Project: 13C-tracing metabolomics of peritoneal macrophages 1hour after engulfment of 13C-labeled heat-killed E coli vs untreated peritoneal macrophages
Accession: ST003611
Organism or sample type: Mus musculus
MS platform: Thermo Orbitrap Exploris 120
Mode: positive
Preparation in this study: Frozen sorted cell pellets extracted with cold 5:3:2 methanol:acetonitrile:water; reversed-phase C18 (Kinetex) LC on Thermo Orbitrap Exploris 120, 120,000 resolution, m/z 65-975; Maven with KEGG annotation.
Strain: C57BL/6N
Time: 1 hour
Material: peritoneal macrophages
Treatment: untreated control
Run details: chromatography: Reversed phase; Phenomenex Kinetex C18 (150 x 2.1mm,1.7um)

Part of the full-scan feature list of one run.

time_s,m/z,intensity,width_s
2,91.505,1.5e5,33
3,101.012,5.4e4,4
3,82.022,6.1e4,6
4,89.008,1.8e5,32
6,83.038,1.1e5,4
7,101.012,5.7e4,2
9,101.012,5.6e4,2
9,81.521,1.1e6,1
9,110.020,1.1e6,6
10,112.520,5.4e4,5
10,83.038,1.1e5,5
10,100.014,1.6e5,33
11,101.012,6.1e4,3
13,82.022,4.9e4,14
13,101.011,5.4e4,3
14,81.521,1.2e6,2
14,110.522,1.1e5,10
14,149.956,8.2e4,20
16,110.020,1.1e6,4
17,101.012,5.6e4,2
17,282.910,1.1e5,26
20,83.039,9.5e4,4
20,101.011,5.4e4,3
21,81.521,1.1e6,1
21,303.884,7.6e4,23
22,101.012,5.0e4,3
23,81.521,1.2e6,1
23,130.967,2.3e5,31
24,110.020,1.0e6,4
24,176.972,6.1e5,22
24,259.894,6.1e4,24
25,82.537,1.2e6,1
26,241.884,7.5e4,26
26,82.537,1.2e6,1
26,83.038,1.2e5,5
26,111.020,1.1e6,8
26,204.967,1.2e5,25
27,156.966,1.5e5,26
27,254.949,7.1e4,29
27,176.972,6.4e5,9
28,81.521,1.2e6,3
28,186.956,9.1e5,30
28,148.977,2.8e5,30
29,83.038,1.2e5,3
29,128.951,6.2e4,26
29,110.020,1.0e6,6
29,158.003,5.1e5,11
29,236.939,1.4e5,29
29,81.521,1.2e6,3
29,171.993,3.6e5,29
29,114.972,1.7e5,29
30,199.988,3.0e5,32
30,159.965,7.8e4,26
30,82.022,5.2e4,12
30,137.988,5.0e4,26
30,201.008,9.2e4,23
30,84.081,8.6e5,8
32,200.766,1.4e5,2
32,184.961,5.6e4,26
32,205.438,1.0e6,2
32,94.544,8.4e4,2
32,307.653,5.7e5,2
32,266.938,1.7e5,2
32,176.092,6.4e4,3
32,96.553,6.3e4,1
32,241.607,5.1e4,2
33,102.536,1.0e6,2
33,123.040,7.2e5,1
33,94.546,4.4e5,2
33,94.547,3.2e5,2
33,70.514,3.2e5,1
33,225.911,2.1e5,2
33,84.038,1.2e5,2
33,244.947,6.6e4,2
33,325.965,5.8e4,2
33,296.971,5.7e4,2
33,83.039,8.7e5,2
33,110.009,7.5e5,2
33,95.044,6.0e5,2
33,102.553,5.8e5,2
33,235.000,4.3e5,2
33,74.531,4.3e5,2
33,152.036,4.1e5,2
33,104.542,3.2e5,2
33,104.031,2.7e5,2
33,169.046,2.4e5,2
33,91.543,2.0e5,2
33,100.029,1.8e5,1
33,242.000,1.7e5,2
33,141.051,1.6e5,2
33,71.530,1.6e5,1
33,211.984,1.5e5,2
33,184.028,1.5e5,2
33,146.030,1.3e5,2
33,280.993,1.2e5,1
33,119.547,1.2e5,2
33,103.552,1.1e5,1
33,265.016,1.1e5,2
33,127.003,1.1e5,2
33,203.223,1.0e5,4
